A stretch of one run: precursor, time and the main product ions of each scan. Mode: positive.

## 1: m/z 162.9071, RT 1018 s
mz,Intensity
144.152,20
139.982,41
139.026,30
122.071,35
121.016,36
113.964,26
105.033,100
90.977,25
84.960,48

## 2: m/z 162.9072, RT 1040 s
mz,Intensity
139.983,37
139.027,32
126.947,19
122.097,22
121.016,100
105.034,79
90.977,26
84.960,27
81.899,22

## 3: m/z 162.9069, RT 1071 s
mz,Intensity
139.027,31
122.071,22
121.016,38
105.034,100
90.976,20
84.960,29
71.029,15
51.082,16

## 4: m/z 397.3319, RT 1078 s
mz,Intensity
397.333,100
345.706,6
297.960,6
90.976,5
81.929,4
58.078,4

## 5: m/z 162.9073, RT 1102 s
mz,Intensity
139.027,61
122.071,41
121.017,58
113.964,33
105.034,100
90.977,54

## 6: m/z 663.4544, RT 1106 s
mz,Intensity
607.394,15
551.326,38
496.271,6
495.266,100
439.204,42
383.141,37
327.080,26
57.071,21

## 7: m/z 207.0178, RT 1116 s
mz,Intensity
184.002,13
166.098,9
165.991,9
165.114,26
148.087,12
143.997,10
133.975,37
115.964,100
84.960,28
80.948,8

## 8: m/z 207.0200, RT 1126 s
mz,Intensity
184.001,13
166.098,7
165.991,10
165.114,24
148.087,8
133.975,30
124.087,8
115.964,100
84.960,18
80.948,9

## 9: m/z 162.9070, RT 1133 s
mz,Intensity
140.083,25
139.027,96
122.072,44
121.016,100
113.964,36
105.033,54
90.977,90

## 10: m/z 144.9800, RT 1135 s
mz,Intensity
121.966,100
103.956,10
85.040,4
62.929,16

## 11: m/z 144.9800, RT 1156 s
mz,Intensity
121.966,100
103.956,10
62.929,17

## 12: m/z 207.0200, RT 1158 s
mz,Intensity
190.098,7
184.003,8
166.098,15
165.114,34
148.087,11
133.975,39
124.088,9
115.964,100
84.960,16
80.948,17

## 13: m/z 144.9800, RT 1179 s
mz,Intensity
144.982,4
121.966,100
103.956,10
62.929,16

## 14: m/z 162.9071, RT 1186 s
mz,Intensity
151.023,9
150.074,10
139.027,35
136.087,9
123.079,10
122.072,14
121.017,48
116.972,10
113.964,12
90.977,100

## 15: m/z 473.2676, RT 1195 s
mz,Intensity
431.882,4
184.889,15
90.977,4
64.978,18
59.061,100

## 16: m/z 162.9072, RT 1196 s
mz,Intensity
146.072,14
139.027,55
123.079,13
122.968,12
122.071,48
121.076,15
121.017,75
117.980,15
105.034,10
90.977,100

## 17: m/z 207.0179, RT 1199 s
mz,Intensity
184.002,14
166.098,6
165.991,10
165.114,27
156.991,5
148.087,8
133.975,31
124.087,10
115.964,100
80.948,13

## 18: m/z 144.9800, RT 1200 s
mz,Intensity
144.982,4
121.966,100
103.956,10
62.929,16

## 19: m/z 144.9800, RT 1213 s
mz,Intensity
144.982,5
121.966,100
103.956,11
62.929,17

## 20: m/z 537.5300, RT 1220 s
mz,Intensity
299.306,16
283.283,6
282.279,100
281.295,26
128.953,4

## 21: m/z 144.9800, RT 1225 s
mz,Intensity
144.982,4
121.966,100
103.956,10
62.929,16

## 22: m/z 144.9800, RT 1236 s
mz,Intensity
144.982,4
121.966,100
103.956,11
62.929,17

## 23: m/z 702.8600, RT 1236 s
mz,Intensity
573.128,7
381.764,7
362.928,9
226.952,100
158.964,79
90.977,80

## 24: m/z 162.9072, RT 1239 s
mz,Intensity
139.027,50
137.082,9
122.071,21
121.016,56
117.979,12
90.977,100
54.068,9

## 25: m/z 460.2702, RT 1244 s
mz,Intensity
256.965,5
158.965,5
135.080,27
133.066,6
119.086,100
107.967,7
104.023,5
90.977,19

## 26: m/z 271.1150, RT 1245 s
mz,Intensity
271.115,100
240.842,2
230.140,3
225.111,4
184.887,3
135.003,21
124.087,3
74.088,2

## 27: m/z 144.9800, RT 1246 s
mz,Intensity
144.982,4
121.966,100
103.956,11
62.929,17

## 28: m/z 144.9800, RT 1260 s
mz,Intensity
144.982,4
121.966,100
103.956,11
62.929,17

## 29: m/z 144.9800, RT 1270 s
mz,Intensity
144.982,4
121.966,100
103.956,11
62.929,16

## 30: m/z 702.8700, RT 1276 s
mz,Intensity
374.708,4
362.926,8
226.972,7
226.952,100
165.894,4
158.964,64
90.977,68

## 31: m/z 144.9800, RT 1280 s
mz,Intensity
121.966,100
103.956,11
62.929,17

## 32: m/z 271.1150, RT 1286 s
mz,Intensity
271.115,100
230.141,5
225.111,3
162.999,4
148.087,3
135.002,21
124.088,4
67.891,2

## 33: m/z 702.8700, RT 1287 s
mz,Intensity
362.927,10
294.941,4
226.952,100
158.964,57
90.977,54

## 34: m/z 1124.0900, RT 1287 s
mz,Intensity
927.642,7
588.555,12
587.551,91
565.776,7
560.521,25
559.519,100
365.802,5
292.975,5
197.068,6
94.941,5

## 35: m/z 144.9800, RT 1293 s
mz,Intensity
121.966,100
103.956,11
62.929,16

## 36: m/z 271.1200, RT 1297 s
mz,Intensity
230.140,12
209.887,7
135.003,100
95.110,7
63.003,7

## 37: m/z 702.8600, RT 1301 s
mz,Intensity
362.929,6
226.952,100
158.964,51
90.977,50

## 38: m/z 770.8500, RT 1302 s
mz,Intensity
551.408,5
534.325,5
456.801,5
362.925,17
346.178,5
226.952,100
158.964,59
90.977,41

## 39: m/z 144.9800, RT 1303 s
mz,Intensity
144.982,4
121.966,100
103.956,11
62.929,16

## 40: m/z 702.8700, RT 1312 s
mz,Intensity
362.927,11
226.952,100
158.964,54
90.977,45

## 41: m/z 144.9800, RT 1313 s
mz,Intensity
144.982,4
121.966,100
103.956,11
62.929,16

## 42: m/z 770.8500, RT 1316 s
mz,Intensity
766.115,5
446.251,5
405.844,5
384.658,5
362.926,19
258.988,5
226.951,100
177.877,5
158.964,56
90.977,47

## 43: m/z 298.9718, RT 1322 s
mz,Intensity
162.998,100
90.977,36

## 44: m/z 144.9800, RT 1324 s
mz,Intensity
144.982,4
121.966,100
103.956,10
62.929,15

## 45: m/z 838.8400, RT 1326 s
mz,Intensity
479.764,5
389.370,6
362.924,9
307.038,5
294.942,6
226.951,100
158.964,47
90.977,29
52.943,5

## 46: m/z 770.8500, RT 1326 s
mz,Intensity
461.518,4
362.927,19
226.952,100
158.964,56
90.977,39

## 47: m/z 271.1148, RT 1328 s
mz,Intensity
271.115,100
230.140,4
225.110,2
162.999,5
135.003,33

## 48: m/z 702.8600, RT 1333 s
mz,Intensity
362.928,11
226.951,100
158.964,46
90.977,41

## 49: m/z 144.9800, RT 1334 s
mz,Intensity
121.966,100
103.956,12
62.929,17

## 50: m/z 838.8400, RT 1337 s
mz,Intensity
681.177,6
580.440,5
506.173,5
430.912,8
392.695,5
362.928,12
226.952,100
191.908,5
158.964,62
90.977,43

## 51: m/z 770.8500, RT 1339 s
mz,Intensity
362.926,15
226.952,100
158.964,59
90.977,40

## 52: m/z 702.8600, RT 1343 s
mz,Intensity
362.927,16
226.952,100
158.964,50
90.977,48

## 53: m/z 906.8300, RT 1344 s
mz,Intensity
559.823,8
463.719,7
361.212,9
226.952,100
190.189,6
177.132,7
158.965,66
137.057,6
92.048,6
90.977,28

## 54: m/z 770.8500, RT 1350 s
mz,Intensity
430.915,4
362.927,16
226.952,100
158.964,58
90.977,39

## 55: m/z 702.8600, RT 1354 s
mz,Intensity
362.926,11
226.952,100
158.964,53
90.977,47

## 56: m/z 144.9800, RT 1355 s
mz,Intensity
121.966,100
103.956,11
62.929,17

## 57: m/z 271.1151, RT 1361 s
mz,Intensity
271.115,100
230.140,11
225.110,4
162.997,11
135.003,32
111.102,3
109.054,2
106.144,3
96.902,3
71.926,3

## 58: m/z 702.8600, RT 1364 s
mz,Intensity
362.926,17
226.952,100
158.964,61
90.977,45

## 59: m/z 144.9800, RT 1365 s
mz,Intensity
121.966,100
103.956,11
62.929,17

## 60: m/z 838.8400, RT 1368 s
mz,Intensity
578.340,5
430.914,5
362.927,21
226.952,100
158.964,45
90.977,39

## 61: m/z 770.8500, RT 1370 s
mz,Intensity
430.912,5
362.926,15
226.952,100
158.964,57
90.977,45

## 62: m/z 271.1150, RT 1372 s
mz,Intensity
271.115,100
162.999,4
135.003,32
124.087,3
56.083,2

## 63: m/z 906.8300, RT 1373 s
mz,Intensity
658.678,5
545.663,5
430.913,6
362.925,10
229.141,4
226.952,100
158.964,46
123.863,4
90.977,35

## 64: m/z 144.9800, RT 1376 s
mz,Intensity
121.966,100
103.956,11
62.929,17

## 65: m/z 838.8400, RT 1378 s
mz,Intensity
430.913,5
362.926,17
226.952,100
158.964,51
90.977,37

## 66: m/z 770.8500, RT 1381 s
mz,Intensity
362.926,16
226.951,100
158.964,56
90.977,43

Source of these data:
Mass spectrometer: Q-Exactive plus
This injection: method: MS1 resolution 17K, TOP8; material: NIH standard mixture; dose: concentration level 4; run type: standard
Dataset: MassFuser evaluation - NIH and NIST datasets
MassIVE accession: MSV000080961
